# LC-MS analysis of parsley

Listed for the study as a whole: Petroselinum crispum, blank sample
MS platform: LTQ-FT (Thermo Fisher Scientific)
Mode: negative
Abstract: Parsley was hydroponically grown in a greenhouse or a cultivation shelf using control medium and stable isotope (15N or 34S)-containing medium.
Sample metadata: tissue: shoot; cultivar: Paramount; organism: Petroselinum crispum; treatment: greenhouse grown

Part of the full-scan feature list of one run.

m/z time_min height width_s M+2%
557.1436 56.00 2.6e4 25 -
1115.7702 56.00 2.4e4 19 -
679.3555 56.07 2.0e4 17 -
957.3040 56.13 3.3e4 15 -
943.2666 56.21 8.6e4 16 15
919.3032 56.21 6.5e4 14 17
819.2352 56.21 4.3e4 14 9
769.2348 56.33 1.9e4 13 -
829.2195 56.36 5.0e4 13 11
1103.2681 56.39 3.0e4 17 -
653.1283 56.43 2.2e4 13 -
747.2509 56.43 1.8e4 15 -
637.1544 56.46 3.2e4 13 -
715.0978 56.46 2.3e4 13 -
526.1627 56.50 3.6e4 25 -
1285.2698 56.50 3.5e4 20 36
1269.3041 56.50 2.8e4 18 -
713.1497 56.50 2.1e4 25 -
1265.3170 56.54 3.3e4 21 -
480.4326 56.54 2.7e4 16 -
526.2022 56.54 2.7e4 16 -
1253.3316 56.54 2.5e4 18 -
849.9837 56.54 2.4e4 14 -
1284.2615 56.54 2.2e4 18 -
1015.3470 56.54 2.1e4 13 -
441.9977 56.54 1.8e4 16 -
526.1939 56.58 3.7e4 14 -
581.5875 56.58 3.4e4 12 -
553.1728 56.58 2.7e4 23 -
612.3785 56.58 2.3e4 25 -
650.0094 56.58 2.3e4 16 -
581.5974 56.58 2.1e4 12 -
615.2233 56.58 2.0e4 25 -
719.1839 56.62 9.4e4 20 -
581.5567 56.62 7.1e4 16 -
427.1405 56.62 6.8e4 27 -
649.9713 56.62 6.4e4 24 -
526.1733 56.62 6.2e4 9 -
441.9848 56.62 3.0e4 38 -
615.1180 56.62 2.8e4 21 -
923.2633 56.62 2.6e4 16 -
425.1459 56.62 2.4e4 22 -
615.1090 56.62 2.0e4 23 -
615.2509 56.62 1.7e4 18 -
1263.3748 56.65 6.5e4 14 35
1231.4064 56.65 5.7e4 22 -
1231.2311 56.65 5.6e4 20 -
613.8650 56.65 5.2e4 16 -
480.4191 56.65 4.6e4 31 -
736.6301 56.65 4.5e4 25 -
690.5951 56.65 4.4e4 14 -
469.1359 56.65 4.4e4 23 -
552.4784 56.65 3.7e4 29 -
647.1990 56.65 3.5e4 17 -
246.2797 56.65 2.7e4 20 -
617.9891 56.65 2.4e4 25 -
502.2563 56.65 2.4e4 22 -
424.9880 56.65 1.9e4 31 -
526.1778 56.69 8.2e4 31 -
1467.4228 56.69 7.7e4 10 -
123.0368 56.69 6.6e4 25 -
675.1940 56.69 5.1e4 16 -
571.1833 56.69 4.6e4 25 -
615.2075 56.69 3.2e4 25 -
615.1317 56.69 3.1e4 25 -
451.1254 56.69 3.1e4 23 -
1283.8558 56.69 2.8e4 13 -
381.0313 56.69 2.6e4 18 -
520.7185 56.69 2.3e4 48 -
1396.4019 56.69 2.3e4 10 -
1284.3609 56.69 2.1e4 11 -
615.1445 56.73 8.5e4 18 11
581.5428 56.73 6.6e4 13 -
526.1561 56.73 6.2e4 13 -
615.1933 56.73 5.6e4 29 -
613.8495 56.73 4.6e4 13 -
690.5756 56.73 4.2e4 20 -
509.1826 56.73 4.1e4 25 -
480.4071 56.73 3.7e4 10 -
1159.8348 56.73 3.0e4 8 -
471.1216 56.73 2.6e4 13 -
649.9464 56.73 2.0e4 18 -
615.0953 56.73 1.9e4 25 -
615.2338 56.73 1.8e4 25 -
1438.4041 56.76 4.4e4 7 -
615.2119 56.76 2.8e4 22 -
615.1136 56.76 2.2e4 25 -
751.7786 56.76 2.2e4 50 -
1233.2393 56.76 1.8e4 18 -
615.1498 56.78 7.5e4 18 -
1481.4019 56.78 7.0e4 7 -
1017.3639 56.78 3.7e4 13 -
1277.3224 56.78 3.6e4 13 -
615.1234 56.78 2.5e4 27 -
1234.4306 56.78 2.4e4 9 -
480.8159 56.78 2.3e4 39 -
307.0825 56.78 2.1e4 27 -
615.2399 56.78 1.7e4 27 -
736.6526 56.81 4.8e4 20 -
1202.8324 56.81 4.2e4 7 -
356.4425 56.81 1.7e4 27 -
1452.3826 56.84 8.4e4 10 -
349.0933 56.84 8.4e4 9 -
613.8710 56.84 5.8e4 29 -
1380.3628 56.84 5.3e4 8 -
1409.3799 56.84 3.9e4 8 -
1227.7053 56.84 2.4e4 29 -
409.2477 56.84 2.4e4 31 -
581.5614 56.88 8.5e4 10 -
526.1628 56.88 5.5e4 19 -
471.1228 56.88 3.5e4 18 -
873.3193 56.88 1.9e4 10 -
181.0721 56.88 1.7e4 57 -
557.1064 56.91 5.9e4 8 -
557.0980 56.91 3.3e4 30 -
1308.8371 56.91 3.3e4 13 -
611.6097 56.91 2.0e4 39 -
1381.1539 56.95 5.8e4 26 -
1029.2309 56.95 4.9e4 23 -
561.2001 56.95 4.8e4 50 -
1104.9337 56.95 4.8e4 29 -
1144.2936 56.95 3.9e4 11 -
839.1721 56.95 3.6e4 50 -
845.0853 56.95 2.9e4 46 -
841.1335 56.95 2.7e4 44 -
513.1506 56.95 2.7e4 20 -
520.3420 56.95 2.5e4 48 -
560.7626 56.95 2.3e4 46 -
1117.1789 56.95 2.1e4 30 -
557.0866 56.95 2.1e4 32 -
381.0239 56.95 2.0e4 33 -
519.5904 56.95 2.0e4 50 -
516.2354 56.95 2.0e4 48 -
562.5163 56.95 1.9e4 50 -
517.5970 56.95 1.7e4 52 -
526.1947 56.98 9.3e4 11 -
613.8920 56.98 7.0e4 21 -
750.2110 56.98 6.9e4 48 -
480.4390 56.98 6.5e4 28 -
967.4303 56.98 6.1e4 50 -
163.0404 56.98 5.9e4 32 -
562.0769 56.98 5.7e4 50 -
552.5042 56.98 5.2e4 13 -
1124.1263 56.98 5.2e4 48 -
1127.6499 56.98 4.8e4 48 -
849.9925 56.98 4.4e4 19 -
675.7559 56.98 4.4e4 48 -
442.0046 56.98 4.3e4 26 -
409.2636 56.98 3.9e4 15 -
381.0400 56.98 3.1e4 19 -
615.7973 56.98 3.1e4 48 -
482.1047 56.98 2.8e4 50 -
513.1196 56.98 2.6e4 24 -
557.0903 56.98 2.3e4 30 -
1129.4200 56.98 1.9e4 52 -
840.1515 56.98 1.9e4 50 -
516.7299 56.98 1.9e4 30 -
557.1816 56.98 1.7e4 30 -
614.7450 57.01 7.2e4 50 -
962.2552 57.01 6.1e4 50 -
1120.6249 57.01 5.8e4 48 -
1122.3729 57.01 4.0e4 50 -
674.4889 57.01 3.1e4 44 -
1072.2707 57.01 2.9e4 9 -
557.0940 57.01 2.9e4 25 -
557.0824 57.01 2.3e4 25 -
964.8359 57.06 7.7e4 50 -
163.0398 57.06 7.0e4 28 -
612.6513 57.06 6.7e4 50 -
736.6641 57.06 6.4e4 21 -
959.6882 57.06 5.6e4 52 -
514.1357 57.06 5.3e4 26 -
677.0277 57.06 5.1e4 48 -
560.3260 57.06 4.9e4 50 -
610.5717 57.06 3.8e4 50 -
223.2622 57.06 3.4e4 23 -
557.1586 57.06 3.0e4 30 -
1116.3575 57.06 2.9e4 25 -
479.8541 57.06 2.9e4 41 -
1115.1036 57.06 2.8e4 23 -
966.1315 57.06 2.7e4 48 -
557.1662 57.06 2.7e4 28 -
671.9694 57.06 2.6e4 50 -
1116.3789 57.06 2.5e4 21 -
1115.0590 57.06 2.4e4 19 -
1115.0141 57.06 2.1e4 25 -
1115.0734 57.06 1.9e4 25 -
1125.5822 57.06 1.9e4 23 -
520.9700 57.06 1.9e4 31 -
356.4562 57.06 1.9e4 21 -
562.9564 57.10 6.6e4 50 -
517.7212 57.10 6.6e4 50 -
111.4281 57.10 6.2e4 30 -
519.2156 57.10 5.8e4 50 -
480.4264 57.10 5.6e4 46 -
516.9772 57.10 5.6e4 50 -
747.0953 57.10 5.4e4 46 -
748.6499 57.10 4.9e4 50 -
481.1375 57.10 4.2e4 48 -
563.8386 57.10 3.9e4 48 -
